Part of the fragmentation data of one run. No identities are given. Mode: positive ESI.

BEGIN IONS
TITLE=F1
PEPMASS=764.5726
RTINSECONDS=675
764.5710 999
579.5347 415
102.1269 103
184.0733 23
END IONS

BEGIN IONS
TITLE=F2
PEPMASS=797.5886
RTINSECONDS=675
369.3513 999
737.5743 956
755.5851 402
369.2303 222
309.2132 65
737.3892 58
257.2229 47
259.2428 44
387.2437 42
243.2059 41
END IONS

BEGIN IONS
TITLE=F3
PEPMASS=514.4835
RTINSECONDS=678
514.4846 999
88.1130 943
102.1280 86
497.4464 65
END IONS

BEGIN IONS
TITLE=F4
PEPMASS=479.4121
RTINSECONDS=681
88.1129 999
89.1158 287
END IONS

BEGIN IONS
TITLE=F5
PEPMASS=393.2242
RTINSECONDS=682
149.0231 999
150.0263 920
151.0283 628
167.0327 151
168.0371 138
169.0386 117
281.1658 111
272.9363 60
280.1628 54
71.0870 54
END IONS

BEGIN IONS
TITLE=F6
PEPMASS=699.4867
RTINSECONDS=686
699.4937 999
601.5146 228
579.5341 185
309.1349 9
END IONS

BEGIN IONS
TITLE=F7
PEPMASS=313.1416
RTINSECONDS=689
149.0224 999
91.0550 698
313.1447 461
205.0866 332
296.1925 110
239.0745 69
295.2332 68
252.9642 67
226.9901 64
269.0358 61
END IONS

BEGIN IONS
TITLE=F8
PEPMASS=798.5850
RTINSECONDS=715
391.2846 999
149.0236 181
798.5898 142
279.1587 92
167.0335 56
END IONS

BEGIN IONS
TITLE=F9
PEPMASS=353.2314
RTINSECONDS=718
353.2297 999
232.9211 54
293.0683 34
312.1197 20
292.9854 19
88.1128 16
98.9747 15
250.9366 14
149.0223 14
336.2213 11
END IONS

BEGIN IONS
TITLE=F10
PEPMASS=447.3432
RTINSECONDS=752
447.3470 999
149.0229 814
333.2965 218
167.0330 171
430.2902 165
343.0079 155
365.1409 135
345.0173 115
151.0935 109
102.1289 98
END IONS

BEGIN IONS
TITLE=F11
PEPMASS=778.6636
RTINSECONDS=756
743.6207 999
778.6594 887
761.6324 252
491.3388 201
473.3297 149
221.0474 105
237.0437 87
731.5850 43
479.3055 41
507.3396 41
END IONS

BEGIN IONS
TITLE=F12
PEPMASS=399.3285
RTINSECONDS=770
399.3248 999
338.9680 525
381.3161 224
256.9643 204
356.9807 95
339.1555 56
173.0964 55
299.1604 55
274.9735 44
199.0733 42
END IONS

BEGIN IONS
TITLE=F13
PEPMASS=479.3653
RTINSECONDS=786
88.1130 999
89.1160 242
END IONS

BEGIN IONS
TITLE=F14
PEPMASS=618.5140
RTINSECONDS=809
618.5124 999
88.1132 197
228.2684 154
531.4047 99
413.2676 55
102.1269 50
END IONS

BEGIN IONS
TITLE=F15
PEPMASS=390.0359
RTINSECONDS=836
355.2879 999
373.3134 972
355.0670 519
355.2443 430
263.2341 370
88.1125 346
303.9884 304
181.0159 271
271.9406 254
102.1292 251
END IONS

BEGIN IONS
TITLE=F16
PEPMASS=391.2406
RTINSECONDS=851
149.0234 999
167.0339 132
279.1593 73
END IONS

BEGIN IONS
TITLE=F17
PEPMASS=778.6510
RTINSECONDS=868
743.6217 999
778.6564 888
761.6292 240
491.3411 182
473.3304 132
221.0473 122
237.0422 86
725.6105 46
END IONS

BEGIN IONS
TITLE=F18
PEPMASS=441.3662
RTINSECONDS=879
441.3716 999
88.1135 370
380.9530 187
336.9755 182
383.3119 97
364.1973 95
260.9445 92
321.2084 89
381.2415 83
276.9509 83
END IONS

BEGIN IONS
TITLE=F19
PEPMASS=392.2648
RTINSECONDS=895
149.0233 999
150.0266 491
167.0338 135
280.1630 72
168.0371 68
END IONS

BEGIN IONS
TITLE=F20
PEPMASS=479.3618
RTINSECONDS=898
88.1131 999
89.1162 235
END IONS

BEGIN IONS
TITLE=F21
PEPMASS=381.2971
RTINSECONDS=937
381.2982 999
260.9577 187
102.1283 145
280.0970 73
88.1130 71
320.9888 57
278.9699 56
103.1309 43
364.3201 38
279.0953 38
END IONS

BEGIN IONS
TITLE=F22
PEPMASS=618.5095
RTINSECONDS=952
618.5115 999
88.1125 242
228.2684 185
413.2635 114
577.3190 47
102.1295 35
577.3427 19
END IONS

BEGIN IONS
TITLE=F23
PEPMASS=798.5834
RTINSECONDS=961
391.2844 999
149.0228 198
798.5923 134
279.1599 85
167.0333 61
END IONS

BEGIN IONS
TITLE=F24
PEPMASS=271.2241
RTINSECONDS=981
210.9911 999
169.9666 878
253.2119 684
168.9467 596
166.9520 592
187.9744 452
127.9563 389
196.9551 281
235.2130 264
194.9623 240
END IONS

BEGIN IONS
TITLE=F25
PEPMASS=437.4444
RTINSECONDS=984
256.9631 999
88.1125 625
437.4469 384
274.9767 281
420.3191 140
350.3464 138
316.9864 131
149.0232 73
377.2350 70
377.1972 63
END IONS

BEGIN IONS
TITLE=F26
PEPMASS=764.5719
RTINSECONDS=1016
764.5728 999
579.5330 408
102.1282 121
END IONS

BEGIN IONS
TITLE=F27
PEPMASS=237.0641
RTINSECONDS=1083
98.9757 999
158.9953 520
159.0323 274
195.0370 152
177.0053 140
219.0175 82
116.9842 82
177.0437 73
116.9696 72
219.0502 65
END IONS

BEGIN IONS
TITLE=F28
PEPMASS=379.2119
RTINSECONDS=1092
214.9539 999
258.9548 314
256.9675 232
232.9671 177
172.9435 136
274.9702 122
149.0257 83
196.9415 82
256.9977 77
318.9763 51
END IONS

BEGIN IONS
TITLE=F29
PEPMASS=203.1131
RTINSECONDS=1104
101.0089 999
82.9988 596
143.0554 460
161.0641 294
119.0177 244
143.0180 165
161.0304 98
203.1106 74
111.0058 69
143.0373 58
END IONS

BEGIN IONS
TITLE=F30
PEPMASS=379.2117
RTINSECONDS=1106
214.9538 999
256.9638 234
232.9652 221
258.9623 190
172.9429 142
276.9691 106
275.0092 103
257.0011 87
258.9450 82
149.0228 77
END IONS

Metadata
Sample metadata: run type: standard; material: lipid standards; method: reversed phase LC-QTOF
Data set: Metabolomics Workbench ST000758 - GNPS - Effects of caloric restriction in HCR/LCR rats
